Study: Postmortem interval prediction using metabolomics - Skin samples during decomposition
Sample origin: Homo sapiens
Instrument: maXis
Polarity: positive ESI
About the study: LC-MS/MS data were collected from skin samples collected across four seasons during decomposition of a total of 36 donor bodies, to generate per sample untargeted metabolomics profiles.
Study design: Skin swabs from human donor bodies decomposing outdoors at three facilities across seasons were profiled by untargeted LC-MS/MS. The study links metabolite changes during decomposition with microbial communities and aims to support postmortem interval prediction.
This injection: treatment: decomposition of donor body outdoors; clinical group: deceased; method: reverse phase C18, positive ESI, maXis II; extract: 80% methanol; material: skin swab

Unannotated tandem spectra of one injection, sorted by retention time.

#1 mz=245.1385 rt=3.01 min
weak (up to 15%):
198.185; 125.095; 189.113; 107.087; 227.100; 101.053; 128.106; 172.109; 97.094; 226.153; 181.160; 104.057; 127.073; 228.140; 143.107; 235.092
strong (over 15%):
245.135; 227.132

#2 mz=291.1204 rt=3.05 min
weak (up to 15%):
206.114; 289.073; 175.107; 129.030; 254.138; 85.111; 197.063; 105.038; 123.074; 255.152; 263.076; 160.030; 225.150; 273.064; 207.096; 231.055; 285.069
strong (over 15%):
291.122

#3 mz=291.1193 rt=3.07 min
weak (up to 15%):
257.146; 227.061; 199.132; 245.150; 214.122; 125.058; 263.019; 255.164; 163.111; 147.117; 125.100; 183.211; 165.089; 102.057; 249.134; 203.099; 221.068
strong (over 15%):
291.120

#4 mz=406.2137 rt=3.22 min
strong (over 15%):
183.102; 235.087; 389.169; 158.087; 189.050; 231.103; 391.226; 234.069; 357.154; 137.103; 334.218; 166.028; 257.135; 177.058; 297.043; 163.074; 99.040; 250.124

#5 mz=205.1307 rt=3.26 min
strong (over 15%):
178.122; 179.121; 147.079; 98.972; 163.044; 105.051

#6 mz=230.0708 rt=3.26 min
weak (up to 15%):
212.076; 106.036; 213.103; 163.029; 198.025; 179.008; 211.096
strong (over 15%):
105.035; 150.066; 149.057; 215.023; 230.073; 212.101; 197.011; 160.988; 150.039; 207.052; 225.071

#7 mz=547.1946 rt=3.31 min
weak (up to 15%):
181.050; 234.089
strong (over 15%):
337.104; 338.105; 233.077

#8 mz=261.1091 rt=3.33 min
weak (up to 15%):
191.106; 243.156; 181.133; 245.130; 228.112; 153.117; 181.110; 173.095; 179.105; 100.987; 209.115; 102.088; 187.130; 111.044; 127.113; 204.137
strong (over 15%):
261.106; 227.126

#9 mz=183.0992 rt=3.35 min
weak (up to 15%):
93.040; 138.110; 125.026; 139.115; 165.096; 159.964; 95.083; 113.049; 167.102; 109.028; 154.056; 160.959
strong (over 15%):
183.099; 137.134

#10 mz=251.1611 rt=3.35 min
weak (up to 15%):
147.088; 95.088; 207.089; 217.033; 187.156; 111.043; 107.090; 168.102; 162.094; 165.054; 233.147; 249.104; 112.082; 109.051; 218.059; 163.101; 233.122
strong (over 15%):
251.160

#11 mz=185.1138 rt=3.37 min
strong (over 15%):
166.099; 169.085; 167.135; 166.081; 163.113; 125.059; 121.095; 166.124; 167.093; 161.091; 100.083; 160.965; 123.051; 99.063; 99.078; 143.080; 168.138; 153.085

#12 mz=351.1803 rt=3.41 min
weak (up to 15%):
333.202; 236.101; 249.099; 315.197; 294.120; 261.179; 232.079; 183.090; 314.220; 249.151; 159.088; 332.219
strong (over 15%):
235.093; 293.139; 349.196; 349.132; 349.168; 277.102

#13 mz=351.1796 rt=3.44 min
weak (up to 15%):
235.099; 235.074; 293.132; 333.205; 333.176; 277.102; 293.055; 257.101; 143.055; 159.112; 293.107; 303.194; 334.190; 334.147; 329.185; 335.140
strong (over 15%):
351.176; 349.164

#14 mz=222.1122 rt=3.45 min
strong (over 15%):
122.011; 193.077; 137.068; 195.123; 141.120; 199.048; 165.025; 205.117; 153.024; 128.972; 165.165; 109.026

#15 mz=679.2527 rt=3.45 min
weak (up to 15%):
365.187; 335.181; 337.052; 367.160; 339.107; 337.198; 367.211; 149.042; 363.179; 351.211; 337.006
strong (over 15%):
365.136; 337.103; 366.136; 338.111

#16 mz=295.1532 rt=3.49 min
weak (up to 15%):
149.059; 273.070; 277.102; 277.212; 201.133; 209.111; 237.098; 211.080; 234.091; 175.112; 235.093; 259.077; 117.069; 293.135; 293.207; 95.092; 237.057
strong (over 15%):
295.154

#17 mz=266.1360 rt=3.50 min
weak (up to 15%):
247.096; 247.247; 249.143; 137.095; 164.085; 201.137; 145.093; 249.116; 177.125; 129.077; 195.096; 83.050; 107.087; 111.117; 219.081; 247.132; 177.091
strong (over 15%):
266.139

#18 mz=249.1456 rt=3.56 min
strong (over 15%):
151.108; 109.095; 231.061; 147.027; 222.106; 208.103; 97.102; 121.061; 220.099; 232.201; 169.094; 215.136; 231.147; 190.092; 187.139; 131.838; 230.190; 148.107

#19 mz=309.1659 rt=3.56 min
weak (up to 15%):
307.157; 293.217; 307.189; 182.134; 211.127; 233.145; 233.079; 167.072; 247.145; 151.115; 293.155; 290.124; 199.085; 234.074; 167.056; 172.097; 307.076
strong (over 15%):
309.167

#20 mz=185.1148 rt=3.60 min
weak (up to 15%):
163.112; 166.091; 121.056; 149.093; 157.111; 140.071; 139.104; 167.076; 148.120; 167.142; 85.029; 154.054; 107.085; 167.100; 169.123; 148.050; 115.064
strong (over 15%):
185.113

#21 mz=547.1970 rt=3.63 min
weak (up to 15%):
361.176; 267.138; 337.004; 233.046; 339.092; 385.170; 336.184; 113.088; 175.074; 95.055; 339.120; 234.089; 235.119; 255.167; 320.141
strong (over 15%):
337.104; 338.101; 233.077

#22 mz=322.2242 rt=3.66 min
strong (over 15%):
305.206; 287.179; 288.189; 215.125; 233.133; 129.052; 215.096; 197.121; 111.047; 183.132; 129.033; 299.054; 221.206; 254.116; 261.100; 153.089; 123.040; 306.165

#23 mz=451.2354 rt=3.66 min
strong (over 15%):
449.245; 449.190; 249.109; 225.104; 251.122; 227.130; 309.171; 228.137; 279.145; 307.185; 335.173; 165.029; 433.252; 420.204; 252.093; 413.223; 269.041; 391.199

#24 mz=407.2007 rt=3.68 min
weak (up to 15%):
251.124; 293.145; 265.139; 183.108; 233.115; 109.066; 373.193; 207.133; 329.180; 392.223; 355.185; 349.176; 389.673; 107.085; 233.070; 391.228
strong (over 15%):
407.204; 405.205

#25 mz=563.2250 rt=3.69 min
weak (up to 15%):
338.107; 337.030; 335.172; 249.148; 250.118; 339.106; 337.158; 365.136; 337.197; 525.372; 366.127; 241.112; 188.106; 249.068; 242.038; 317.126
strong (over 15%):
337.106; 249.105

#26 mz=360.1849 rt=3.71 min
weak (up to 15%):
289.178; 164.082; 318.117; 325.211; 119.080; 170.117; 299.092; 358.140; 321.185; 210.155; 199.101; 343.126; 102.067; 125.092; 177.098; 327.218; 221.077
strong (over 15%):
163.074

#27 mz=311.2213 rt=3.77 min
strong (over 15%):
311.217; 211.166; 295.185; 209.118; 293.205; 309.168; 309.209; 175.146; 293.179; 169.131; 293.233; 309.117; 275.208; 127.115; 291.178; 138.107; 277.133; 165.086

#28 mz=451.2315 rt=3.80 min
strong (over 15%):
449.228; 449.245; 335.100; 165.093; 245.138; 181.078; 353.240; 235.129; 336.186; 167.073; 267.152; 125.065; 365.131; 178.997; 190.111; 237.075; 435.271; 198.058

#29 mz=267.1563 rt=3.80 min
weak (up to 15%):
231.140; 249.116; 178.066; 101.059; 127.081; 206.157; 208.132; 149.140; 169.033; 138.144; 191.061; 121.105; 222.109; 141.093; 166.075; 176.148; 265.260
strong (over 15%):
267.156

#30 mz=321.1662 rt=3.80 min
weak (up to 15%):
245.080; 301.177; 263.186; 275.079; 262.116; 304.132; 169.046; 277.104; 139.095; 201.167; 213.117; 195.098; 303.252; 319.215
strong (over 15%):
321.170; 319.157; 203.072; 204.088

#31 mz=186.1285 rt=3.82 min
strong (over 15%):
163.115; 127.069; 164.123; 125.098; 149.096; 181.123; 163.962

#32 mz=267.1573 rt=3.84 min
weak (up to 15%):
251.147; 171.076; 249.062; 249.187; 183.077; 134.068; 150.047; 155.117; 99.082; 232.120; 185.099; 158.106; 177.018; 226.009; 138.080; 249.142
strong (over 15%):
267.155; 231.140

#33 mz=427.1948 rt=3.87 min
weak (up to 15%):
335.217; 425.169; 144.105; 253.144; 201.131; 377.201; 125.088; 183.074; 223.137; 315.207; 315.134; 101.057; 167.071; 409.233; 183.056
strong (over 15%):
427.195; 425.209; 425.251

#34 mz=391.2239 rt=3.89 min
strong (over 15%):
245.139; 389.187; 217.145; 373.209; 203.130; 231.123; 374.238; 246.139; 175.096; 374.175; 355.211; 108.089; 375.207; 111.079; 129.096; 355.124; 183.032; 335.159

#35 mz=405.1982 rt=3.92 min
strong (over 15%):
243.122; 249.100; 387.213; 107.088; 243.036; 385.208; 261.128; 387.179; 269.137; 245.146; 227.134; 369.224; 151.111; 167.076; 169.086; 403.185; 195.179; 370.193

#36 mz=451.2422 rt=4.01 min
weak (up to 15%):
336.184; 397.239; 155.109; 142.119; 423.179; 267.129
strong (over 15%):
449.243; 237.105; 335.182; 163.072; 431.266; 249.108; 449.179; 239.086; 301.107; 193.123; 304.081; 393.186

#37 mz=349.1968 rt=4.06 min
weak (up to 15%):
183.103; 347.134; 315.195; 105.036; 276.210; 251.170; 347.167; 212.998; 251.130; 105.074; 189.137; 167.957; 333.025; 81.067; 107.091; 125.095; 143.094
strong (over 15%):
349.198

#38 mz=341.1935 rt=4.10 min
weak (up to 15%):
105.033; 339.106; 323.189; 261.184; 129.061; 175.114; 164.077; 259.168; 163.038; 185.142; 166.059; 149.047; 325.198; 279.196; 212.978; 214.126
strong (over 15%):
341.192; 163.073

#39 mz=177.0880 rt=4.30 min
weak (up to 15%):
177.046
strong (over 15%):
177.085

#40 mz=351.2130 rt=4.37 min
weak (up to 15%):
349.197; 195.089; 333.205; 333.174; 125.100; 332.219; 334.193; 151.104; 189.112; 265.098; 253.107; 215.031; 220.124; 242.081; 188.114; 263.058; 268.114
strong (over 15%):
351.210

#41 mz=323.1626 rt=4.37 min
weak (up to 15%):
178.158; 183.102; 245.161; 185.152; 157.033; 213.065; 216.023; 247.024; 259.210; 253.179; 313.090; 321.247; 304.266; 321.222; 295.179
strong (over 15%):
323.164; 321.171; 289.180

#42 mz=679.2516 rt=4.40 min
weak (up to 15%):
351.169; 335.176; 363.176; 367.199; 367.135; 677.392; 354.243; 365.045; 354.213; 677.254; 352.200; 369.160
strong (over 15%):
365.135; 337.104; 351.213; 366.145; 353.231; 338.106

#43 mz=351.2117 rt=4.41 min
weak (up to 15%):
227.069; 253.123; 315.229; 155.109; 125.094; 333.179; 221.154; 293.130; 301.067; 334.166; 289.192; 170.121; 121.066; 265.143; 217.193; 335.190
strong (over 15%):
351.211; 349.195

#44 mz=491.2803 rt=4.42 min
strong (over 15%):
401.224; 227.128; 453.253; 201.112; 329.153; 489.243; 471.258; 245.139; 335.181; 330.169; 283.152; 129.052; 489.291; 471.223; 227.095; 473.224; 181.120; 402.229

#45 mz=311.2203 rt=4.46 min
strong (over 15%):
293.208; 293.175; 291.195; 294.218; 109.095; 135.116; 107.083; 295.235; 277.188; 309.223; 177.127; 295.188; 299.142; 275.209; 140.108; 157.092; 121.095; 294.163

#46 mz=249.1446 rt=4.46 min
weak (up to 15%):
230.142; 99.083; 247.079; 173.091; 181.119; 199.112; 113.063; 173.121; 247.142; 183.102; 165.125; 207.069; 125.094; 126.874
strong (over 15%):
249.147

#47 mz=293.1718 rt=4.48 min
strong (over 15%):
183.102; 235.131; 123.040; 159.123; 135.124; 93.075; 153.104; 165.082; 277.213; 139.122; 291.157; 196.171; 105.036; 247.085; 291.123; 236.106; 191.181; 257.145

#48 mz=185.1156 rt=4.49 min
weak (up to 15%):
180.008; 160.964; 99.046; 139.121; 167.066
strong (over 15%):
185.113

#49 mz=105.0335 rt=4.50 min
weak (up to 15%):
95.051
strong (over 15%):
105.033

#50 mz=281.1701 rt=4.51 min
weak (up to 15%):
211.077; 183.054; 279.253; 247.139; 245.156; 235.123; 171.059; 209.163; 246.234; 264.163; 221.129; 225.095; 113.036; 165.088; 208.064; 247.169; 164.111
strong (over 15%):
281.171

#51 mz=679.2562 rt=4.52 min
weak (up to 15%):
338.111; 351.220; 367.138; 407.218; 363.184; 349.159; 335.166; 353.208; 677.337; 366.065; 365.196; 677.419; 368.139; 169.079; 338.055
strong (over 15%):
365.136; 337.105; 366.139

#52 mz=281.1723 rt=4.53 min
strong (over 15%):
211.075; 225.095; 279.201; 237.194; 109.101; 263.158; 147.082; 226.080; 137.099; 165.068; 189.125; 279.160; 265.259; 195.178; 234.137; 199.078; 129.094; 212.083

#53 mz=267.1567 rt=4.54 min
strong (over 15%):
265.210; 209.128; 250.157; 249.138; 134.099; 249.264; 159.119; 251.137; 213.070; 265.150; 151.114; 247.205; 249.191; 182.123; 181.037; 195.136; 231.142; 251.198

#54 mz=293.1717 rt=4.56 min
strong (over 15%):
277.217; 123.041; 275.204; 191.103; 105.077; 166.098; 109.093; 291.154; 211.071; 214.172; 173.128; 180.105; 185.121; 221.157; 213.110; 95.075; 137.125; 234.105

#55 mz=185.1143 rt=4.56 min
weak (up to 15%):
107.083; 102.071; 145.127; 115.115; 149.096; 85.062
strong (over 15%):
185.114

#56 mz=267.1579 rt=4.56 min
strong (over 15%):
251.199; 215.174; 209.136; 215.141; 163.151; 153.027; 97.065; 152.919; 181.066; 248.180; 172.131; 123.077; 151.077; 241.109; 177.061; 187.153; 237.108; 251.162

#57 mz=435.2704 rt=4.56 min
weak (up to 15%):
234.086; 261.097; 415.223; 181.043; 230.168; 416.239; 149.118; 219.066; 295.212; 304.163; 317.179
strong (over 15%):
435.268; 433.254; 245.131; 125.092; 417.235; 233.078; 227.129

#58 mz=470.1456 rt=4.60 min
weak (up to 15%):
261.067; 454.326; 467.215; 309.209; 261.153; 309.138; 278.108; 468.340; 468.234; 109.074; 183.140; 381.081; 397.228; 417.277
strong (over 15%):
470.143; 261.112; 233.078; 453.267

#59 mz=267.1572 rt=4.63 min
weak (up to 15%):
221.138; 233.231; 251.199; 163.056; 230.266; 250.144; 173.093; 233.155; 203.151; 163.074; 249.079; 265.234; 95.087; 180.150; 183.090; 165.163
strong (over 15%):
267.155; 233.181

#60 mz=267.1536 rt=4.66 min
weak (up to 15%):
107.084; 249.134; 110.058; 112.999; 164.107; 189.123; 99.085; 223.207; 231.086; 221.183; 251.168; 251.139; 111.083; 169.091; 184.047; 248.126
strong (over 15%):
267.155; 251.197

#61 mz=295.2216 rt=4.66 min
strong (over 15%):
277.216; 293.179; 99.082; 295.224; 279.228; 277.186; 278.209; 209.116; 133.100; 173.106; 219.131; 151.150; 259.205; 165.113; 261.108; 197.118; 275.193; 109.093

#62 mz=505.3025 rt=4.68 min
strong (over 15%):
415.241; 505.295; 215.122; 503.293; 201.112; 287.181; 343.175; 261.108; 416.219; 503.262; 233.105; 233.078; 183.097; 401.207; 267.162; 503.337; 288.177; 233.135

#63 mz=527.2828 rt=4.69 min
weak (up to 15%):
525.279; 227.150; 233.084; 261.103; 189.112; 245.080; 365.129; 511.263; 525.206; 507.369; 149.066; 492.297; 306.213; 211.040; 525.367; 212.170; 507.306
strong (over 15%):
527.281

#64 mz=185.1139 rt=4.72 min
weak (up to 15%):
155.108; 167.072; 116.108; 167.100
strong (over 15%):
185.116

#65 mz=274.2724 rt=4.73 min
weak (up to 15%):
167.075; 230.163; 242.021; 272.240; 127.114; 95.089; 219.091; 193.195; 113.058; 257.228; 238.049; 257.145; 238.172; 257.095; 119.013; 93.027
strong (over 15%):
274.270; 256.267

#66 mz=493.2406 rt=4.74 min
weak (up to 15%):
491.272; 491.211; 319.200; 249.090; 405.232; 354.173; 161.099; 189.135; 333.162; 396.208; 108.088; 165.127; 225.108; 233.167; 431.214; 455.264; 490.254
strong (over 15%):
493.240

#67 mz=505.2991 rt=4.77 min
strong (over 15%):
415.229; 201.114; 129.050; 487.297; 416.244; 215.126; 401.217; 503.296; 433.232; 329.162; 111.044; 287.183; 488.288; 202.113; 434.252; 147.067; 489.311; 183.103

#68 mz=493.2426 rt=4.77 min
weak (up to 15%):
183.101; 109.098; 475.239; 169.080; 475.282; 477.297; 457.285; 491.190; 333.205; 249.149
strong (over 15%):
493.240; 491.255; 335.174; 491.303; 233.064; 477.255; 337.111; 233.086

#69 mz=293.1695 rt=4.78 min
strong (over 15%):
277.194; 275.198; 147.116; 275.162; 273.164; 233.079; 123.084; 125.065; 250.150; 153.091; 191.140; 95.066; 117.067; 259.178; 187.113; 225.112; 192.132; 291.119

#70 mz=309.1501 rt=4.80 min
strong (over 15%):
307.145; 293.207; 293.146; 307.192; 291.182; 235.072; 123.044; 277.110; 148.083; 99.079; 215.077; 189.110; 251.151; 275.188; 151.083; 199.147; 187.151; 129.075

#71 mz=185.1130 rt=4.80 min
strong (over 15%):
181.126; 125.068; 167.086; 125.098; 167.065; 99.044; 167.105; 169.085

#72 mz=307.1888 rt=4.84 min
weak (up to 15%):
243.169; 261.179; 291.193; 191.095; 263.091; 99.057
strong (over 15%):
307.186; 109.100; 171.102; 290.171; 305.159; 289.184; 305.194; 271.167; 189.103; 145.072; 183.102; 193.123

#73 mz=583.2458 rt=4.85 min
weak (up to 15%):
581.290; 337.239; 267.162; 581.351; 269.126; 580.358; 271.126; 335.208; 580.303; 338.190; 336.138; 266.111; 523.269; 279.108; 307.141; 165.060
strong (over 15%):
337.103; 338.107

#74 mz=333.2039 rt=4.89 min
weak (up to 15%):
297.235; 149.028; 111.082; 187.130; 280.226; 93.072; 189.120; 127.108; 243.212; 96.093; 134.105; 331.181; 123.087; 297.177
strong (over 15%):
149.059; 333.200; 279.234; 150.055
